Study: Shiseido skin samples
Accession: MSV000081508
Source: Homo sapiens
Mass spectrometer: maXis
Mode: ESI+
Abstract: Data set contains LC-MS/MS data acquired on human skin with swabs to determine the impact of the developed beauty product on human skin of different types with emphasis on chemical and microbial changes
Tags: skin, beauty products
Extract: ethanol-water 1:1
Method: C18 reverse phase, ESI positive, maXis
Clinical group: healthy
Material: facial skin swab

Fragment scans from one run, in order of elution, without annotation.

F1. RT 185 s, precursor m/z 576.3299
(103.041,36)
(113.066,42)
(157.084,34)
(176.097,26)
(177.111,35)
(191.090,90)
(192.100,40)
(209.076,30)
(237.766,42)
(279.153,52)
(280.058,30)
(303.157,42)
(304.879,29)
(355.970,28)
(358.924,27)
(392.215,29)
(395.227,36)
(411.217,23)
(417.214,30)
(451.437,36)
(460.105,33)
(483.280,34)
(485.992,57)
(495.128,38)
(507.106,60)
(512.301,23)
(513.311,28)
(513.487,33)
(514.296,22)
(517.435,35)
(526.756,29)
(557.961,20)
(559.264,22)
(559.337,100)
(562.173,34)
(574.354,22)

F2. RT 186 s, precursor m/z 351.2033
(87.065,5)
(89.061,95)
(90.063,11)
(107.073,14)
(133.086,100)
(134.089,13)
(144.074,12)
(155.099,11)
(158.113,4)
(166.089,25)
(168.111,5)
(175.095,9)
(177.112,42)
(178.116,7)
(188.103,11)
(188.155,4)
(207.053,5)
(210.117,11)
(217.107,5)
(221.139,8)
(243.121,5)
(254.143,7)
(283.176,25)
(284.180,8)
(285.186,4)
(288.865,5)
(297.865,5)
(310.092,14)
(327.210,9)
(328.211,6)
(329.195,5)
(340.704,8)
(349.179,6)

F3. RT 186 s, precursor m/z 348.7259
(89.060,100)
(104.060,7)
(107.070,13)
(110.096,5)
(114.087,7)
(117.089,8)
(133.087,83)
(134.097,5)
(151.094,8)
(164.107,8)
(166.089,11)
(177.113,69)
(177.139,6)
(188.100,10)
(195.126,6)
(209.898,6)
(210.114,8)
(211.065,7)
(214.012,5)
(221.013,5)
(221.139,21)
(238.051,8)
(239.152,9)
(243.153,8)
(280.901,6)
(282.890,9)
(283.174,12)
(292.891,7)
(298.198,5)
(310.093,7)
(318.704,8)
(327.201,9)
(328.211,8)
(332.209,7)
(340.211,26)
(347.028,5)

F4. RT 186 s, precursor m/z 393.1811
(133.087,9)
(145.020,9)
(167.073,8)
(181.037,14)
(183.019,10)
(196.950,10)
(204.055,9)
(207.058,8)
(212.099,9)
(213.917,7)
(217.050,7)
(225.159,9)
(229.060,8)
(233.065,8)
(234.069,15)
(251.080,44)
(277.095,15)
(304.139,10)
(317.163,9)
(322.130,9)
(337.169,15)
(338.170,9)
(345.879,9)
(349.170,14)
(359.178,30)
(359.685,15)
(360.185,14)
(362.197,10)
(365.145,23)
(370.175,100)
(370.675,40)
(371.172,22)
(372.181,12)
(373.356,8)
(375.188,8)
(383.465,8)

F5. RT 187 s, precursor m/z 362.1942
(89.060,3)
(133.087,8)
(173.074,3)
(177.111,5)
(181.046,3)
(196.137,3)
(199.062,5)
(200.142,3)
(204.064,5)
(206.084,4)
(209.042,8)
(211.094,5)
(229.108,3)
(231.072,5)
(233.187,3)
(263.096,4)
(264.082,4)
(266.120,5)
(269.001,3)
(298.946,3)
(302.227,3)
(318.008,4)
(319.088,3)
(323.902,4)
(329.725,3)
(332.178,3)
(333.117,4)
(339.680,6)
(342.175,6)
(343.058,4)
(343.139,3)
(344.900,5)
(360.182,6)
(362.190,100)

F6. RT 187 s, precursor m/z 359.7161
(89.054,32)
(133.086,67)
(157.085,36)
(161.021,32)
(163.074,25)
(170.905,38)
(177.117,70)
(195.121,33)
(196.957,30)
(199.069,31)
(217.889,33)
(219.106,34)
(221.143,32)
(227.176,81)
(228.127,36)
(229.190,28)
(236.082,25)
(242.104,29)
(245.106,39)
(250.992,36)
(254.147,37)
(262.919,51)
(263.084,100)
(264.094,34)
(295.013,36)
(307.180,31)
(312.918,30)
(313.205,40)
(319.005,31)
(321.127,29)
(337.170,53)
(337.671,47)
(338.400,59)
(341.035,33)
(341.238,30)
(343.056,27)

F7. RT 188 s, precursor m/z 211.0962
(170.965,33)
(188.975,19)
(189.977,23)
(211.099,100)

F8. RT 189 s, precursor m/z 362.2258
(89.061,64)
(90.064,5)
(102.068,5)
(131.071,5)
(133.086,100)
(134.089,6)
(155.098,13)
(177.113,55)
(178.113,5)
(199.125,8)
(221.139,12)
(239.149,5)
(283.175,9)
(327.202,6)

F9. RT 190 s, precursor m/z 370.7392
(89.060,100)
(102.069,18)
(103.037,12)
(107.070,13)
(107.084,12)
(133.086,98)
(155.100,20)
(158.122,13)
(166.086,15)
(177.112,94)
(178.114,16)
(188.106,13)
(197.117,14)
(199.128,20)
(221.143,27)
(221.197,12)
(230.122,10)
(232.138,15)
(239.155,9)
(258.992,10)
(275.125,12)
(307.371,20)
(316.322,11)
(316.873,9)
(323.855,17)
(326.093,9)
(331.038,9)
(331.178,14)
(339.399,17)
(340.212,11)
(340.900,13)
(355.069,12)
(362.220,29)
(363.223,24)

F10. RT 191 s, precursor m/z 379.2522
(89.059,35)
(115.112,27)
(133.084,100)
(144.076,21)
(147.065,17)
(177.113,80)
(183.076,30)
(188.103,36)
(189.042,27)
(227.113,28)
(233.068,17)
(239.159,23)
(240.115,23)
(245.010,19)
(251.079,16)
(271.135,25)
(277.100,33)
(283.175,37)
(299.148,17)
(304.107,18)
(314.880,24)
(324.701,24)
(329.889,29)
(349.188,19)
(353.090,25)
(357.091,19)
(358.968,16)
(359.186,37)
(362.216,20)
(362.710,30)
(364.173,16)
(365.143,21)
(373.211,42)

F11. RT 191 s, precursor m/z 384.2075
(80.054,5)
(87.043,4)
(89.060,62)
(102.066,7)
(107.071,8)
(124.081,8)
(133.086,100)
(134.090,10)
(155.099,5)
(177.113,56)
(178.116,8)
(199.125,10)
(221.140,9)
(265.171,7)
(283.176,10)
(371.232,4)
(384.203,8)

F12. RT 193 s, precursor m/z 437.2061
(90.069,5)
(139.049,4)
(177.121,4)
(189.042,8)
(207.056,17)
(218.097,9)
(233.072,18)
(240.114,4)
(251.081,15)
(252.072,7)
(259.091,5)
(277.094,14)
(282.896,4)
(284.184,5)
(287.181,6)
(295.109,5)
(303.114,8)
(326.148,8)
(347.094,4)
(348.158,10)
(365.146,8)
(370.176,7)
(377.172,4)
(381.184,10)
(392.190,15)
(392.690,6)
(403.211,27)
(403.705,23)
(404.212,5)
(406.211,9)
(414.199,100)
(414.704,53)
(415.201,16)
(416.200,6)
(435.220,4)
(435.296,7)

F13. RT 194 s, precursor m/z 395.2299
(89.061,100)
(90.062,18)
(133.087,83)
(134.088,15)
(144.075,10)
(177.114,58)
(193.066,19)
(195.124,18)
(203.170,13)
(210.109,12)
(210.125,13)
(213.145,11)
(221.134,20)
(236.183,10)
(254.135,10)
(261.132,9)
(281.101,9)
(283.176,40)
(284.172,16)
(305.148,14)
(329.202,22)
(331.867,12)
(334.910,10)
(348.770,9)
(357.177,9)
(358.905,15)
(367.067,8)
(375.212,11)
(384.327,8)
(393.205,15)
(395.226,28)

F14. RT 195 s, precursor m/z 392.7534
(89.064,24)
(103.041,15)
(107.069,12)
(120.080,21)
(133.087,100)
(135.091,17)
(189.168,18)
(202.109,18)
(203.081,24)
(206.111,15)
(208.132,18)
(210.156,16)
(233.170,12)
(235.128,17)
(256.095,12)
(261.173,15)
(262.076,22)
(269.109,15)
(269.869,21)
(284.170,13)
(287.147,15)
(305.147,14)
(306.856,20)
(330.056,13)
(332.887,18)
(334.409,12)
(350.231,16)
(353.210,24)
(354.885,12)
(374.843,11)
(375.027,11)
(383.930,13)
(384.742,18)
(387.332,18)
(388.200,19)
(391.249,17)

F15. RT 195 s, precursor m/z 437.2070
(89.059,21)
(99.985,18)
(124.077,24)
(125.021,19)
(125.051,18)
(133.086,100)
(139.054,33)
(163.000,16)
(164.095,15)
(175.090,13)
(186.162,14)
(193.065,13)
(199.126,22)
(204.073,17)
(219.089,14)
(243.152,32)
(254.871,20)
(257.863,27)
(277.098,15)
(305.171,19)
(305.852,15)
(314.851,21)
(321.098,18)
(335.843,13)
(369.007,18)
(395.187,15)
(396.876,20)
(414.210,35)
(418.227,18)
(420.341,18)
(427.761,14)
(428.232,22)
(428.731,13)
(435.195,33)
(435.233,15)

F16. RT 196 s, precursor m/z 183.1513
(85.069,11)
(97.967,12)
(100.075,25)
(141.959,12)
(148.973,15)
(156.137,68)
(156.174,6)
(157.141,18)
(159.970,24)
(161.099,10)
(162.006,4)
(163.956,13)
(177.980,10)
(180.017,9)
(183.154,100)

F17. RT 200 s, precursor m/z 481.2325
(189.044,15)
(207.054,5)
(233.069,19)
(251.083,18)
(252.089,5)
(277.095,15)
(295.104,4)
(303.110,9)
(321.129,6)
(367.866,5)
(392.190,4)
(392.832,4)
(414.199,7)
(414.698,8)
(436.219,11)
(436.717,5)
(447.236,54)
(447.740,19)
(448.236,5)
(450.249,5)
(458.228,100)
(458.727,44)
(459.227,9)
(459.732,4)

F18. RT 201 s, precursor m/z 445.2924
(133.110,54)
(174.147,15)
(188.153,87)
(223.217,56)
(251.023,63)
(251.149,56)
(262.246,63)
(264.228,56)
(269.061,52)
(354.922,47)
(376.014,69)
(385.131,56)
(389.989,56)
(392.219,17)
(399.344,100)
(400.312,40)
(408.242,57)
(411.021,77)
(414.321,72)
(423.935,79)
(424.835,56)
(428.983,35)
(434.482,68)
(436.874,15)
(439.368,52)
(439.876,60)
(441.378,46)

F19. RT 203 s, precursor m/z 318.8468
(114.085,19)
(133.122,21)
(152.106,29)
(174.118,28)
(175.126,33)
(187.080,24)
(189.099,69)
(189.126,17)
(205.144,24)
(207.109,25)
(218.155,21)
(219.111,19)
(231.115,43)
(233.133,100)
(240.173,52)
(251.142,70)
(251.170,21)
(260.185,20)
(262.193,48)
(263.964,28)
(271.198,58)
(277.171,95)
(282.282,20)
(290.199,18)
(293.138,17)
(293.189,27)
(302.126,27)
(302.308,20)
(306.986,23)
(311.216,23)
(315.740,27)
(317.210,19)

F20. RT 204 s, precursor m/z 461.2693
(87.038,17)
(89.062,65)
(103.040,14)
(117.089,15)
(131.069,14)
(133.086,77)
(135.091,15)
(144.078,17)
(166.086,12)
(168.091,19)
(175.096,23)
(177.114,100)
(195.130,23)
(199.107,18)
(210.107,13)
(221.137,12)
(232.128,21)
(243.120,13)
(243.155,18)
(254.146,35)
(257.097,14)
(276.156,22)
(283.182,29)
(287.150,13)
(294.863,15)
(310.197,16)
(322.120,12)
(327.162,14)
(377.898,21)
(386.411,14)
(390.107,13)
(391.722,16)
(392.872,14)
(450.268,14)
(459.264,14)
(461.273,14)

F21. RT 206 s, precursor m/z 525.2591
(89.060,15)
(113.062,5)
(133.088,18)
(134.091,5)
(177.094,9)
(177.113,9)
(189.041,5)
(196.079,5)
(207.054,8)
(233.072,15)
(251.079,10)
(277.094,31)
(306.155,9)
(328.166,5)
(348.163,9)
(365.145,7)
(370.190,8)
(394.205,5)
(427.340,6)
(436.711,16)
(458.233,17)
(480.231,14)
(481.027,8)
(491.260,32)
(491.761,17)
(492.275,8)
(494.270,18)
(494.771,8)
(496.341,5)
(502.252,100)
(502.754,53)
(503.260,16)
(503.755,9)
(514.784,5)
(522.292,5)

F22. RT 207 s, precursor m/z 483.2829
(87.041,38)
(107.072,38)
(133.089,100)
(134.090,51)
(153.078,31)
(156.073,39)
(161.060,46)
(162.073,36)
(165.040,31)
(173.076,50)
(174.043,32)
(175.128,34)
(177.111,47)
(188.102,68)
(195.984,35)
(201.114,39)
(204.069,44)
(210.120,42)
(221.138,44)
(251.082,39)
(265.177,41)
(274.896,46)
(275.862,41)
(283.183,52)
(303.107,47)
(315.153,44)
(366.957,34)
(367.662,36)
(368.894,48)
(371.236,64)
(406.940,42)
(409.819,47)
(410.842,48)
(434.836,31)
(440.024,44)
(481.221,39)

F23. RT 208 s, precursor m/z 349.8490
(89.060,34)
(124.080,7)
(133.086,85)
(146.098,8)
(174.072,6)
(177.113,13)
(189.043,21)
(199.121,9)
(204.769,12)
(207.055,18)
(215.064,7)
(218.099,20)
(221.139,11)
(226.093,8)
(233.068,14)
(234.120,7)
(237.068,7)
(239.144,6)
(240.111,10)
(251.085,8)
(263.142,9)
(277.094,14)
(283.174,9)
(295.108,10)
(302.878,9)
(327.203,7)
(347.135,7)
(349.847,100)

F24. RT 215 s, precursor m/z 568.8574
(89.060,59)
(107.071,12)
(117.091,5)
(131.066,6)
(133.087,100)
(134.091,5)
(175.098,10)
(177.113,68)
(178.116,6)
(188.107,10)
(195.125,6)
(221.142,28)
(232.133,14)
(239.148,7)
(254.138,6)
(265.159,5)
(276.153,6)
(283.172,8)
(298.163,6)
(309.201,7)
(317.697,6)
(327.201,10)
(349.177,8)
(371.228,5)
(397.257,5)
(398.244,7)
(485.261,5)
(560.842,10)
(567.336,15)
(568.849,6)

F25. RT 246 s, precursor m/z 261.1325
(131.088,5)
(133.059,6)
(149.097,4)
(207.068,4)
(224.940,4)
(235.055,6)
(259.121,4)
(261.130,100)

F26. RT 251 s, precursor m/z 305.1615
(111.117,79)
(204.039,83)
(204.931,70)
(211.027,83)
(211.062,100)
(216.027,72)
(245.072,59)
(272.089,54)
(275.898,29)
(287.039,51)
(297.936,16)

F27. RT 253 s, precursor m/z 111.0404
(97.031,61)
(99.018,83)
(102.034,100)
(109.035,87)

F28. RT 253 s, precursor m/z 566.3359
(89.063,37)
(103.075,50)
(104.078,51)
(133.087,58)
(147.078,26)
(147.098,27)
(147.128,34)
(174.071,29)
(177.113,51)
(181.038,25)
(233.069,33)
(263.070,26)
(265.168,35)
(267.073,21)
(277.099,79)
(278.099,38)
(283.173,29)
(284.143,32)
(290.188,22)
(305.169,27)
(348.662,22)
(412.766,24)
(413.831,22)
(424.733,23)
(451.908,29)
(460.255,24)
(474.935,22)
(520.295,29)
(525.279,23)
(530.608,31)
(536.295,23)
(541.322,29)
(545.976,36)
(561.780,33)
(564.348,26)
(566.329,100)

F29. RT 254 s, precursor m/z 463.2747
(89.060,31)
(103.076,34)
(107.068,13)
(111.075,13)
(117.094,13)
(131.071,11)
(133.086,100)
(177.111,16)
(177.126,14)
(191.134,15)
(202.125,11)
(202.954,13)
(205.155,11)
(221.142,46)
(233.071,33)
(233.786,11)
(248.788,13)
(253.157,12)
(263.085,14)
(265.161,18)
(268.199,13)
(283.167,11)
(314.850,14)
(329.654,11)
(341.756,14)
(348.218,11)
(368.876,13)
(403.201,11)
(406.868,10)
(425.723,11)
(428.843,12)
(437.235,14)
(460.754,15)
(460.790,20)
(461.288,10)
(463.271,95)

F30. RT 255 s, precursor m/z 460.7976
(89.062,22)
(103.075,36)
(110.976,21)
(117.089,16)
(133.089,41)
(146.092,19)
(147.105,45)
(151.097,18)
(177.110,18)
(177.124,23)
(181.038,17)
(189.007,22)
(196.088,24)
(205.005,16)
(217.002,16)
(239.150,15)
(245.000,16)
(253.165,17)
(255.166,21)
(259.089,17)
(262.122,24)
(265.171,24)
(268.156,19)
(269.022,16)
(275.009,18)
(275.154,22)
(285.145,15)
(316.100,16)
(355.007,18)
(367.016,25)
(380.820,21)
(387.302,18)
(448.183,100)
(448.689,27)
(449.184,20)
(450.193,20)
